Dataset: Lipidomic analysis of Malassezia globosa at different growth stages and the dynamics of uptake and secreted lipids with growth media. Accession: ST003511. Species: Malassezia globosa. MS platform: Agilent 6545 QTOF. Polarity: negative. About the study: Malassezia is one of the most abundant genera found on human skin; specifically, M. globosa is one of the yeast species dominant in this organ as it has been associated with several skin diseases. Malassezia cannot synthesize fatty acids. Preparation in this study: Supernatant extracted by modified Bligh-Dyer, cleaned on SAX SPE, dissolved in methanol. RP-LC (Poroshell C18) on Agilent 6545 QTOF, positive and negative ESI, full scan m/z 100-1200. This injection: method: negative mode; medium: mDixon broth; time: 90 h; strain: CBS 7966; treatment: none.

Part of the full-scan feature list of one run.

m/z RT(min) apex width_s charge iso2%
1380.317 20.46 2.1e3 5 1 89
514.326 20.48 4.2e3 40 - -
219.049 20.56 2.4e3 9 - -
165.041 20.58 4.4e3 4 1 -
473.313 20.58 3.6e3 9 - -
313.079 20.58 2.6e3 5 1 38
223.029 20.58 2.3e3 5 - -
239.060 20.58 3.1e3 7 - -
204.997 20.59 2.9e3 7 - -
187.004 20.62 2.5e3 8 - -
143.901 20.95 2.2e3 16 - -
103.002 20.97 2.9e3 14 - -
784.706 21.04 4.5e3 5 1 -
516.324 21.07 2.1e3 42 - -
165.041 21.15 3.4e3 5 - -
313.079 21.15 2.6e3 4 1 -
239.060 21.16 3.9e3 5 - -
223.029 21.17 3.1e3 4 1 -
1455.336 21.18 2.8e3 5 1 59
471.382 21.19 2.2e3 3 - -
311.170 21.22 4.1e3 13 - -
531.318 21.24 2.2e3 36 - -
489.314 21.25 4.1e3 41 1 -
461.311 21.25 3.9e3 30 - -
104.997 21.27 2.5e3 2 - -
223.029 21.34 2.3e3 5 - -
761.600 21.36 3.5e3 4 - -
233.009 21.36 2.6e3 4 - -
291.052 21.36 2.4e3 6 - -
416.325 21.36 2.1e3 7 - -
457.300 21.36 8.3e3 4 1 -
657.394 21.36 7.8e3 3 1 13
429.269 21.36 4.8e3 4 1 -
565.381 21.36 3.1e3 4 - -
165.041 21.36 2.2e3 5 - -
204.997 21.37 5.5e3 4 - -
417.323 21.37 5.4e3 5 - -
459.315 21.37 4.0e3 5 - -
239.060 21.37 3.1e3 5 1 -
290.054 21.38 2.3e3 4 - -
187.004 21.38 2.3e3 8 - -
762.603 21.38 2.2e3 4 1 -
456.303 21.38 2.2e3 3 - -
204.000 21.39 2.7e3 6 - -
105.017 21.39 2.4e3 5 - -
219.049 21.40 3.5e3 8 - -
103.002 21.59 2.8e3 11 - -
165.041 21.69 3.4e3 7 - -
516.324 21.69 2.1e3 23 - -
339.201 21.69 3.7e3 37 - -
239.060 21.70 3.7e3 6 - -
313.079 21.70 2.4e3 4 1 -
223.029 21.81 2.3e3 7 - -
1530.354 21.81 3.1e3 5 - -
1527.356 21.81 2.2e3 4 1 -
1531.356 21.83 2.1e3 6 1 -
143.901 21.87 2.4e3 30 - -
1035.993 21.87 4.2e3 98 1 -
531.318 21.88 2.1e3 21 - -
843.747 21.91 2.9e3 6 1 26
515.323 21.92 4.1e3 36 - -
232.013 22.05 2.1e3 10 - -
565.381 22.05 5.1e3 6 1 -
145.049 22.05 2.1e3 9 - -
115.002 22.05 2.1e3 5 - -
658.398 22.06 1.1e4 4 - -
501.362 22.06 2.9e3 5 1 -
428.272 22.06 2.8e3 5 - -
417.323 22.06 6.1e3 8 1 -
204.000 22.06 2.8e3 7 - -
474.315 22.06 2.2e3 11 - -
415.308 22.06 2.2e3 2 - -
761.600 22.07 6.6e3 5 1 34
219.049 22.07 4.6e3 9 - -
223.029 22.07 4.1e3 5 - -
187.004 22.07 3.2e3 7 - -
429.269 22.07 1.1e4 5 1 7
445.319 22.07 5.0e3 8 1 -
239.060 22.07 4.4e3 5 - -
453.290 22.07 2.2e3 6 - -
657.395 22.08 2.1e4 5 - -
457.300 22.08 1.8e4 5 1 -
204.997 22.08 5.9e3 8 - -
291.051 22.08 3.2e3 4 - -
297.048 22.08 2.7e3 4 - -
290.055 22.08 2.1e3 6 - -
456.303 22.09 4.9e3 5 - -
218.053 22.09 3.1e3 5 - -
233.009 22.09 2.8e3 13 1 34
473.313 22.10 6.5e3 10 - -
659.400 22.10 2.5e3 5 - -
105.017 22.10 2.3e3 8 - -
415.308 22.10 2.2e3 3 - -
416.325 22.10 2.1e3 9 - -
459.315 22.11 4.9e3 8 - -
186.007 22.11 2.1e3 5 - -
165.041 22.17 3.5e3 11 - -
313.079 22.20 2.3e3 6 - -
1288.130 22.36 2.8e3 5 - -
1289.133 22.37 2.5e3 5 1 -
1602.376 22.42 3.1e3 5 1 -
297.048 22.43 2.0e3 5 - -
531.318 22.48 2.0e3 21 - -
968.005 22.48 2.7e3 59 - -
514.326 22.52 3.2e3 15 - -
515.323 22.58 3.8e3 31 - -
487.310 22.60 4.8e4 33 - -
239.060 22.68 7.5e3 5 - -
417.323 22.68 4.9e3 10 - -
415.316 22.68 2.3e3 4 - -
459.315 22.69 6.1e3 10 - -
165.041 22.69 5.7e3 5 - -
313.079 22.69 4.1e3 7 - -
145.049 22.70 2.8e3 7 - -
657.395 22.70 2.1e4 7 - -
223.029 22.70 5.2e3 6 - -
218.053 22.70 4.6e3 5 - -
659.401 22.70 3.0e3 6 - -
416.324 22.70 2.5e3 8 - -
418.326 22.70 2.3e3 8 - -
457.300 22.71 2.0e4 6 1 -
473.313 22.71 7.6e3 14 - -
219.049 22.71 6.8e3 7 - -
565.380 22.71 5.7e3 6 1 -
501.362 22.71 4.3e3 7 - -
453.291 22.71 3.0e3 5 - -
191.001 22.71 2.4e3 5 - -
761.600 22.71 9.3e3 6 1 31
458.319 22.71 3.5e3 3 - -
297.048 22.71 3.1e3 5 - -
428.272 22.71 3.0e3 6 - -
658.398 22.72 1.0e4 7 - -
204.001 22.72 4.0e3 8 - -
105.017 22.72 3.2e3 8 - -
529.464 22.72 2.6e3 4 1 -
429.268 22.72 1.2e4 6 1 8
204.997 22.72 6.2e3 12 - -
456.303 22.72 5.4e3 6 - -
291.051 22.72 4.5e3 7 - -
233.009 22.72 2.7e3 7 - -
290.055 22.73 3.8e3 7 - -
232.013 22.73 2.9e3 2 - -
445.318 22.73 4.7e3 11 1 -
415.309 22.75 2.4e3 2 - -
187.003 22.76 2.9e3 15 - -
115.002 22.76 2.5e3 9 - -
413.309 22.76 2.1e3 9 - -
186.007 22.78 3.1e3 10 - -
458.317 22.78 2.8e3 4 - -
515.323 22.93 3.9e3 30 - -
1791.387 22.94 2.7e3 5 1 62
1790.388 22.97 2.1e3 6 - -
165.041 23.05 2.8e3 6 - -
239.060 23.07 3.0e3 6 - -
488.313 23.07 1.4e4 31 - -
514.325 23.07 2.8e3 30 - -
485.317 23.14 3.5e3 24 - -
489.314 23.14 4.6e3 28 1 -
415.309 23.16 2.1e3 10 - -
486.313 23.18 2.3e4 30 - -
501.362 23.27 4.1e3 9 - -
134.894 23.27 2.6e3 8 - -
566.383 23.27 3.0e3 7 1 -
428.272 23.27 2.6e3 7 - -
204.997 23.28 7.5e3 10 - -
290.055 23.28 5.1e3 6 - -
218.053 23.28 5.0e3 6 - -
223.029 23.28 4.5e3 7 - -
239.060 23.28 3.9e3 7 1 -
191.001 23.28 3.8e3 5 - -
187.004 23.28 2.9e3 10 - -
104.021 23.28 2.5e3 4 - -
186.007 23.28 2.4e3 7 - -
115.002 23.28 2.3e3 8 - -
457.300 23.28 1.8e4 7 - -
761.600 23.28 1.0e4 7 1 34
529.465 23.28 2.7e3 5 1 -
291.051 23.29 6.1e3 6 1 -
417.323 23.29 5.3e3 11 - -
456.304 23.29 5.0e3 6 - -
445.318 23.29 4.2e3 11 - -
204.001 23.29 4.1e3 11 - -
233.009 23.29 2.6e3 9 - -
452.296 23.29 2.1e3 9 - -
305.048 23.29 2.1e3 6 - -
429.268 23.29 9.8e3 6 1 -
165.041 23.29 3.6e3 6 - -
297.048 23.29 3.0e3 6 - -
144.052 23.30 2.6e3 4 - -
219.049 23.31 9.1e3 6 - -
145.049 23.31 3.4e3 7 - -
500.365 23.31 2.2e3 9 - -
1017.910 23.31 6.6e3 4 1 -
657.395 23.32 1.9e4 8 1 -
565.380 23.32 5.5e3 8 - -
105.017 23.32 3.0e3 7 - -
453.290 23.32 2.5e3 9 1 24
313.079 23.32 2.3e3 8 - -
416.325 23.32 2.0e3 10 - -
458.304 23.32 5.1e3 5 - -
446.320 23.33 2.1e3 8 - -
413.309 23.34 2.1e3 11 - -
459.315 23.35 7.3e3 10 1 -
415.307 23.36 2.2e3 3 - -
415.319 23.37 2.1e3 15 - -
415.307 23.40 2.1e3 3 - -
1864.408 23.44 2.5e3 5 1 84
1750.412 23.45 3.6e3 5 1 102
165.041 23.45 2.8e3 5 - -
515.323 23.62 3.5e3 24 - -
531.318 23.68 2.1e3 22 - -
143.901 23.69 2.6e3 8 - -
514.326 23.72 2.4e3 21 - -
443.351 23.72 2.3e3 8 - -
104.997 23.75 2.2e3 20 - -
458.315 23.78 3.5e3 3 - -
417.323 23.79 5.8e3 19 - -
657.395 23.80 1.6e4 12 - -
429.269 23.80 8.3e3 7 - -
428.272 23.80 2.1e3 8 - -
291.051 23.80 7.4e3 7 1 -
565.381 23.80 5.8e3 8 - -
204.001 23.80 4.9e3 9 - -
290.055 23.81 6.8e3 7 - -
218.053 23.81 5.6e3 6 - -
456.304 23.81 3.4e3 10 - -
509.317 23.81 2.2e3 8 - -
219.049 23.82 1.1e4 5 1 -
239.060 23.82 1.1e4 4 - -
145.049 23.82 4.0e3 6 - -
305.049 23.82 2.9e3 4 - -
240.061 23.82 2.6e3 5 - -
1175.778 23.82 2.5e3 5 - -
113.003 23.82 2.4e3 3 - -
304.052 23.82 2.2e3 5 - -
457.300 23.82 1.4e4 8 - -
165.041 23.82 7.8e3 5 - -
186.007 23.82 2.6e3 8 - -
265.052 23.82 2.5e3 9 - -
313.079 23.83 6.6e3 4 1 21
191.000 23.83 4.2e3 6 - -
105.017 23.83 3.7e3 7 - -
529.465 23.83 2.5e3 6 1 -
157.015 23.83 2.1e3 2 - -
223.029 23.83 7.1e3 7 - -
566.383 23.83 2.4e3 8 1 -
761.600 23.84 1.3e4 8 1 29
115.002 23.84 2.8e3 6 - -
430.272 23.84 2.1e3 8 - -
658.398 23.85 8.4e3 11 1 -
187.004 23.87 2.8e3 8 - -
415.318 23.87 2.2e3 12 - -
297.048 23.87 5.0e3 8 - -
371.067 23.87 3.3e3 6 - -
233.009 23.87 2.9e3 11 - -
1824.433 23.88 1.5e4 4 1 -
461.329 23.88 2.4e3 12 1 -
1823.432 23.88 7.8e3 4 - -
1937.427 23.88 2.6e3 4 1 -
415.308 23.89 2.6e3 3 - -
413.309 23.90 2.5e3 11 - -
489.314 24.11 3.6e3 12 1 -
143.901 24.12 2.1e3 17 - -
755.626 24.13 2.1e3 18 - -
415.315 24.14 2.5e3 14 - -
458.317 24.15 4.2e3 5 - -
305.048 24.18 3.0e3 5 - -
219.049 24.18 1.5e4 7 1 -
1897.450 24.18 1.4e4 3 1 -
291.051 24.18 1.0e4 5 1 -
297.048 24.18 8.5e3 4 1 21
204.000 24.18 5.2e3 9 - -
115.001 24.18 3.0e3 6 - -
319.100 24.18 2.6e3 4 - -
217.053 24.18 2.2e3 6 - -
290.055 24.19 8.0e3 6 - -
191.000 24.19 5.3e3 6 - -
265.052 24.19 2.6e3 5 - -
289.059 24.19 2.7e3 4 - -
144.052 24.19 2.7e3 5 - -
318.104 24.19 2.7e3 4 - -
218.053 24.20 7.8e3 5 - -
304.052 24.20 3.3e3 5 - -
1175.778 24.20 2.9e3 6 1 -
456.303 24.20 2.9e3 25 - -
145.049 24.20 5.1e3 6 - -
133.010 24.20 2.1e3 6 - -
457.300 24.21 1.1e4 13 - -
104.021 24.21 2.1e3 6 - -
529.464 24.21 2.3e3 11 - -
429.268 24.22 6.0e3 26 - -
416.324 24.24 2.9e3 19 - -
461.330 24.24 2.1e3 3 - -
657.395 24.25 1.8e4 26 1 -
240.061 24.26 2.8e3 6 - -
458.315 24.28 4.3e3 11 - -
445.318 24.28 4.9e3 20 - -
415.323 24.28 2.1e3 7 - -
459.315 24.29 7.3e3 12 - -
460.317 24.29 4.0e3 11 - -
474.316 24.29 2.7e3 23 - -
415.309 24.30 2.5e3 9 - -
500.365 24.30 2.1e3 11 - -
1542.355 24.31 2.7e3 3 1 62
446.320 24.31 2.1e3 25 - -
472.316 24.32 2.5e3 28 - -
413.309 24.33 2.9e3 11 - -
115.920 24.33 4.3e3 13 - -
447.315 24.33 3.0e3 13 - -
659.401 24.33 2.5e3 16 - -
527.449 24.33 2.4e3 14 1 -
418.326 24.33 2.0e3 14 - -
415.313 24.34 2.8e3 6 - -
429.304 24.34 2.8e3 9 1 -
501.362 24.35 4.3e3 12 - -
487.363 24.35 2.4e3 11 - -
471.382 24.35 2.1e3 12 - -
134.895 24.36 2.5e3 18 - -
1971.469 24.38 9.1e3 4 1 -
461.312 24.38 5.0e3 11 - -
1975.469 24.39 2.4e4 4 1 -
240.061 24.39 3.1e3 4 - -
1176.783 24.40 2.5e3 7 - -
201.056 24.41 2.5e3 3 - -
104.021 24.41 2.2e3 4 - -
291.051 24.41 1.5e4 4 - -
290.055 24.41 1.0e4 4 - -
318.104 24.41 4.1e3 2 - -
319.100 24.41 3.6e3 3 - -
217.053 24.41 2.8e3 5 - -
104.997 24.41 2.6e3 8 - -
218.053 24.42 8.8e3 5 - -
145.049 24.42 6.8e3 5 - -
159.008 24.42 5.3e3 32 - -
277.054 24.42 2.7e3 4 - -
133.010 24.42 2.6e3 4 - -
144.052 24.42 3.8e3 4 - -
1175.778 24.42 3.3e3 6 - -
289.058 24.42 2.6e3 5 - -
165.001 24.42 2.3e3 6 - -
204.997 24.44 9.5e3 54 1 -
529.464 24.44 3.1e3 7 1 -
509.317 24.44 2.6e3 37 - -
565.380 24.44 7.2e3 38 - -
761.600 24.46 1.1e4 42 1 39
415.323 24.47 2.4e3 6 - -
239.060 24.47 1.4e4 33 - -
489.318 24.47 2.5e3 7 - -
460.317 24.50 3.2e3 7 - -
372.068 24.50 2.0e3 6 - -
486.313 24.50 1.2e4 7 - -
297.048 24.50 9.7e3 7 - -
487.310 24.52 2.4e4 7 - -
501.362 24.52 3.4e3 7 - -
293.178 24.53 4.9e3 40 - -
453.290 24.54 5.0e3 37 - -
415.309 24.54 2.9e3 7 - -
429.304 24.54 2.1e3 8 - -
165.041 24.56 1.1e4 20 - -
265.052 24.56 3.7e3 5 - -
130.000 24.56 7.9e3 93 - -
191.000 24.56 5.8e3 7 - -
158.012 24.56 4.5e3 5 - -
319.100 24.56 3.4e3 3 - -
277.055 24.56 2.8e3 5 - -
113.003 24.56 2.7e3 3 - -
219.049 24.57 1.7e4 7 - -
144.052 24.57 3.4e3 6 - -
318.103 24.57 3.3e3 3 - -
276.058 24.57 2.1e3 4 - -
264.055 24.57 2.1e3 9 - -
305.048 24.58 4.4e3 6 1 -
114.005 24.59 2.2e3 4 - -
173.061 24.59 2.2e3 4 - -
223.029 24.60 1.4e4 30 - -
298.048 24.60 3.0e3 8 - -
313.079 24.61 8.3e3 29 1 23
371.067 24.61 5.5e3 11 - -
132.923 24.64 3.1e3 16 - -
458.314 24.64 2.8e3 6 - -
459.315 24.64 5.6e3 5 - -
415.309 24.64 2.4e3 4 - -
415.323 24.64 2.2e3 5 - -
486.314 24.65 7.8e3 4 - -
488.313 24.65 6.2e3 3 - -
566.383 24.65 3.5e3 32 - -
461.312 24.65 2.6e3 5 1 -
501.363 24.65 2.2e3 5 - -
1121.972 24.65 2.1e3 5 1 -
729.618 24.66 4.3e3 55 - -
224.029 24.66 3.1e3 12 - -
290.055 24.69 9.8e3 37 - -
304.052 24.69 4.1e3 6 - -
319.101 24.69 3.4e3 3 - -
289.059 24.69 3.3e3 5 - -
318.104 24.69 2.6e3 4 - -
305.104 24.69 2.2e3 3 - -
451.293 24.71 1.1e4 41 1 -
139.007 24.72 2.3e3 22 - -
486.313 24.74 5.9e3 3 - -
